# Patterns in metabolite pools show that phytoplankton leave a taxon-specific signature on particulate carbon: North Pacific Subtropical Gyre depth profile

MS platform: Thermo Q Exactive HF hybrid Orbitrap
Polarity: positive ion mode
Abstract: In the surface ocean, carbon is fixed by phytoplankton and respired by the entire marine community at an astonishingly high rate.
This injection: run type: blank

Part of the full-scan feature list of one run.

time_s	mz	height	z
274	340.260	6.1e4	-
274	352.160	5.3e4	-
275	180.054	1.8e5	-
275	382.207	1.4e5	-
275	357.116	6.1e4	-
275	99.045	5.2e5	1
275	111.021	3.2e5	-
275	303.144	1.9e5	1
275	364.197	1.0e5	-
275	123.046	8.5e4	-
275	249.133	6.3e4	-
275	390.176	5.7e4	-
275	200.568	5.0e4	-
275	396.223	3.4e5	1
275	401.179	2.0e5	1
275	477.197	1.9e5	-
275	512.235	1.2e5	1
275	387.165	1.1e5	-
275	495.208	9.2e4	-
275	422.202	7.5e4	-
276	424.255	1.8e5	1
276	361.186	1.1e5	-
276	231.116	2.2e5	-
276	157.086	6.4e4	-
276	173.117	5.4e4	-
276	196.155	5.0e4	-
277	136.062	5.8e5	-
277	141.047	4.6e5	-
277	287.149	1.5e5	-
277	478.201	5.1e4	-
277	345.152	4.9e4	-
277	188.564	1.8e5	-
277	340.197	9.3e4	-
279	524.235	2.2e5	-
279	529.190	5.1e4	-
280	111.021	2.9e5	-
280	390.213	9.0e4	-
280	123.046	6.9e4	-
280	327.144	5.4e4	-
281	384.223	5.1e4	-
281	136.062	5.9e5	-
281	141.047	4.2e5	-
281	127.039	2.1e5	-
281	143.034	1.3e5	-
281	184.097	8.0e4	-
281	108.045	1.2e5	-
282	488.271	1.8e5	1
282	123.046	7.1e4	-
282	156.991	1.7e5	-
283	111.021	3.0e5	-
283	366.213	1.7e5	1
283	321.155	1.3e5	-
284	338.181	2.7e5	1
284	308.171	3.0e5	1
284	188.564	1.7e5	-
284	313.126	3.8e5	1
285	127.039	5.0e5	-
285	130.087	3.7e5	-
285	110.061	3.0e5	-
285	231.116	2.5e5	-
285	230.085	2.4e5	-
285	99.045	2.3e5	-
285	126.055	2.3e5	-
285	96.045	2.0e5	-
285	259.148	1.3e5	-
285	291.144	1.3e5	-
285	111.044	8.0e4	-
285	154.086	7.0e4	-
285	158.081	6.2e4	-
285	173.117	6.0e4	-
285	112.040	5.7e4	-
285	171.102	5.5e4	-
285	336.202	3.9e5	1
285	364.233	2.7e5	1
285	301.165	1.4e5	-
285	243.123	1.0e5	-
285	341.157	9.3e4	-
286	166.080	1.1e5	-
286	111.021	2.9e5	-
287	156.991	1.7e5	-
287	123.046	7.5e4	-
287	357.155	6.8e4	-
287	392.192	5.9e4	-
287	390.213	5.5e4	-
288	293.594	7.4e4	-
288	424.255	5.1e4	-
288	111.021	3.0e5	-
288	136.062	2.9e5	-
288	141.047	2.3e5	-
288	396.223	8.3e4	-
288	401.179	5.9e4	-
288	525.238	5.3e4	-
290	123.046	7.4e4	-
290	419.192	1.9e5	1
290	442.229	1.9e5	1
290	454.229	9.7e4	-
290	447.184	9.5e4	-
290	470.260	7.1e4	-
290	407.192	6.3e4	-
290	431.192	6.0e4	-
290	135.097	2.8e5	-
290	392.228	1.4e5	1
290	329.160	7.0e4	-
290	437.202	5.7e4	-
290	369.153	5.6e4	-
291	127.039	2.9e5	-
291	126.055	1.9e5	-
291	110.061	1.8e5	-
291	128.071	1.3e5	-
291	287.149	1.3e5	-
291	144.066	1.2e5	-
291	96.045	1.2e5	-
291	158.081	6.6e4	-
291	223.118	5.8e4	-
291	132.102	5.2e4	-
291	143.034	8.7e4	-
292	301.165	1.0e5	-
292	180.094	2.4e5	-
293	364.233	1.4e5	1
293	341.157	6.8e4	-
293	243.123	6.3e4	-
293	466.266	5.7e4	-
293	315.144	8.0e4	-
293	151.055	4.6e5	2
293	317.075	1.7e5	-
293	277.056	5.0e4	-
294	182.108	5.5e5	1
294	133.084	3.1e5	-
294	489.197	2.6e5	1
294	306.081	1.7e5	-
294	265.055	8.3e4	-
294	237.083	6.2e4	-
294	171.065	5.5e4	-
294	301.102	5.5e4	-
294	459.186	5.3e4	-
294	172.070	8.4e4	-
294	151.092	3.2e5	-
295	197.097	5.2e4	-
295	123.046	7.2e4	-
295	111.021	3.1e5	-
296	136.100	1.1e5	-
296	123.097	7.1e4	-
296	141.107	6.6e4	-
297	417.176	1.3e5	-
297	111.021	2.8e5	-
297	123.046	8.0e4	-
297	452.213	7.8e4	-
298	136.062	3.6e5	-
298	141.047	3.4e5	-
298	287.149	8.3e4	-
298	111.021	3.0e5	-
299	392.228	7.9e4	-
299	329.159	5.2e4	-
299	180.096	2.7e5	-
299	177.055	6.5e4	-
299	151.092	5.0e5	-
299	424.255	1.0e5	1
300	396.223	1.7e5	1
300	324.202	3.3e5	1
300	352.233	1.1e5	-
300	401.179	1.0e5	-
300	361.186	8.9e4	-
300	216.096	7.3e4	-
300	445.171	5.0e4	-
300	362.218	6.4e4	-
301	537.253	5.6e5	1
301	560.329	5.5e5	1
301	515.271	5.4e5	1
301	277.112	8.6e4	-
301	111.021	3.0e5	-
301	123.046	8.6e4	-
301	596.256	5.3e4	-
302	428.250	8.1e4	-
302	150.085	2.6e5	-
302	169.102	8.1e4	-
302	157.086	5.5e4	-
303	135.097	5.0e5	-
303	357.155	5.6e4	-
303	152.095	5.0e4	-
303	382.208	7.3e4	-
304	136.062	4.3e5	-
304	126.055	8.7e4	-
304	331.209	7.1e4	-
304	637.271	5.5e4	1
304	141.047	3.0e5	-
304	309.227	1.1e5	-
305	111.021	3.1e5	-
305	561.219	5.8e4	-
305	478.229	1.7e5	1
305	461.202	1.5e5	1
305	373.150	1.2e5	1
305	443.192	1.0e5	-
305	123.046	9.0e4	-
305	385.150	8.3e4	-
305	270.591	7.6e4	-
305	408.187	6.4e4	-
305	579.229	6.4e4	-
305	672.309	4.9e4	-
306	111.021	3.2e5	-
306	127.039	2.1e5	-
306	110.060	1.6e5	-
307	111.021	3.3e5	-
307	373.186	5.4e4	-
308	502.287	9.9e4	-
309	352.197	5.9e4	-
309	366.176	1.9e5	1
309	394.208	1.1e5	-
309	123.046	9.1e4	-
310	156.991	1.7e5	-
310	371.132	1.5e5	1
310	500.271	1.2e5	1
310	528.303	7.4e4	-
310	136.062	3.5e5	-
310	141.047	2.5e5	-
310	127.039	1.2e5	-
310	505.227	9.6e4	-
310	126.055	7.3e4	-
311	111.021	3.1e5	-
311	533.224	5.3e4	-
312	344.244	5.1e4	-
313	188.564	1.6e5	-
313	111.021	5.3e5	-
313	156.991	3.2e5	-
314	205.047	2.0e5	-
314	231.117	1.5e5	-
314	505.227	9.3e4	-
315	161.096	4.9e4	-
315	216.096	6.5e4	-
316	396.223	5.7e4	-
316	417.176	1.2e5	1
316	382.150	5.4e4	-
317	136.062	4.8e5	-
317	141.047	4.1e5	-
317	111.021	3.3e5	-
317	123.046	8.4e4	-
317	287.149	5.7e4	-
317	156.991	1.7e5	-
317	127.039	1.5e5	-
318	535.240	5.9e5	1
318	570.277	3.9e5	1
318	401.181	2.1e5	1
318	575.232	1.3e5	1
318	436.218	1.2e5	1
318	477.197	6.5e4	-
318	441.174	5.0e4	-
318	296.102	1.9e5	2
318	185.041	9.4e4	-
319	480.281	1.2e5	1
319	123.046	9.9e4	-
319	466.229	8.4e4	-
319	472.276	7.8e4	-
319	316.615	6.8e4	-
319	417.212	6.7e4	-
319	449.202	6.1e4	-
319	359.170	5.0e4	-
320	211.097	1.3e5	-
320	197.020	5.5e4	-
320	553.250	3.5e5	1
320	156.991	2.4e5	-
320	459.187	5.1e4	-
321	111.021	4.6e5	-
321	233.079	3.1e5	1
321	149.060	2.2e5	-
321	105.034	5.1e4	-
322	141.047	5.5e5	-
322	127.039	2.7e5	-
322	96.045	1.5e5	-
322	126.055	1.3e5	-
322	143.034	1.3e5	-
322	110.060	1.3e5	-
322	216.095	5.7e4	-
322	341.160	9.8e4	-
322	381.152	6.7e4	-
322	111.021	4.0e5	-
322	404.228	1.8e5	1
322	376.197	6.6e4	-
322	433.208	5.9e4	-
323	123.046	8.1e4	-
323	111.021	3.3e5	-
323	642.298	1.3e5	1
323	431.192	1.2e5	1
324	607.261	1.7e5	1
324	625.271	1.5e5	1
324	647.253	5.6e4	-
325	332.113	9.4e4	2
326	136.062	4.1e5	-
326	141.047	2.9e5	-
326	591.227	1.6e5	1
326	127.039	1.3e5	-
326	126.055	8.1e4	-
326	586.272	2.8e5	1
326	123.046	9.5e4	-
326	614.303	8.7e4	1
326	569.245	7.1e4	-
328	637.271	1.7e5	-
328	491.213	9.0e4	1
329	123.046	1.1e5	-
329	468.245	9.5e4	-
329	473.201	8.4e4	-
329	274.090	5.9e4	-
330	654.298	1.5e5	1
330	216.097	7.4e4	-
330	361.186	6.3e4	-
330	638.275	5.5e4	-
330	406.244	2.6e5	1
330	383.168	1.7e5	1
330	343.176	1.3e5	-
330	378.213	8.6e4	-
330	412.158	5.1e4	-
332	170.470	2.1e5	-
332	345.861	1.4e5	-
332	190.983	1.1e5	-
332	228.933	6.4e4	-
332	536.824	5.7e4	-
332	156.991	4.9e5	-
332	303.884	4.5e5	-
332	489.234	2.0e5	1
332	524.271	1.8e5	1
332	287.397	1.7e5	-
332	270.910	1.3e5	-
332	275.889	1.0e5	-
332	529.227	8.0e4	-
332	302.886	7.9e4	-
332	508.829	7.9e4	-
332	266.884	6.5e4	-
332	373.150	6.2e4	-
332	111.522	6.2e4	-
332	520.240	5.4e4	-
332	286.399	5.2e4	-
332	293.612	5.1e4	-
333	507.245	1.8e5	1
333	540.303	1.7e5	1
333	477.234	1.4e5	-
333	123.046	9.4e4	-
334	517.227	1.2e5	1
334	512.271	1.1e5	-
334	495.244	6.1e4	-
334	136.062	2.8e5	-
334	141.047	2.3e5	-
335	339.158	6.9e4	-
335	123.046	1.0e5	-
336	383.168	1.0e5	1
336	709.293	5.5e4	1
336	604.319	1.4e5	1
336	475.218	9.1e4	1
336	296.141	7.6e4	-
336	410.203	2.2e5	1
336	415.158	1.5e5	1
336	438.234	8.3e4	-
336	393.176	6.8e4	-
336	302.160	5.9e4	-
337	166.086	6.8e4	-
337	535.239	7.0e4	-
337	404.228	6.4e4	-
338	156.991	3.1e5	-
338	338.113	9.4e4	-
338	249.095	9.3e4	-
338	436.255	6.3e4	-
339	584.292	9.8e4	1
339	596.292	5.2e4	-
339	619.261	1.4e5	1
339	549.255	1.5e5	1
339	567.266	9.8e4	-
339	530.282	7.4e4	1
339	547.239	6.6e4	1
339	303.110	6.2e4	2
339	579.266	5.3e4	-
339	510.255	5.0e4	-
339	277.144	4.9e4	-
340	338.218	2.0e5	1
340	589.249	6.0e4	-
341	438.234	7.6e4	-
342	141.047	5.8e5	-
342	104.071	4.7e5	-
342	151.092	3.7e5	-
342	127.039	3.0e5	-
342	122.010	2.2e5	-
342	410.203	2.2e5	1
342	110.061	2.1e5	-
342	415.158	1.7e5	1
342	150.085	1.7e5	-
342	126.055	1.5e5	-
342	231.116	1.4e5	-
342	96.045	1.3e5	-
342	144.066	1.2e5	-
342	143.034	1.1e5	-
342	177.032	9.9e4	-
342	112.076	8.7e4	-
342	191.031	7.8e4	-
342	142.087	7.2e4	-
342	393.176	5.7e4	-
342	138.055	5.5e4	-
342	130.050	5.4e4	-
342	127.051	5.2e4	-
342	132.102	5.0e4	-
342	287.397	4.5e5	-
342	345.861	3.8e5	2
342	270.910	3.4e5	-
342	184.986	2.7e5	-
342	275.889	2.4e5	-
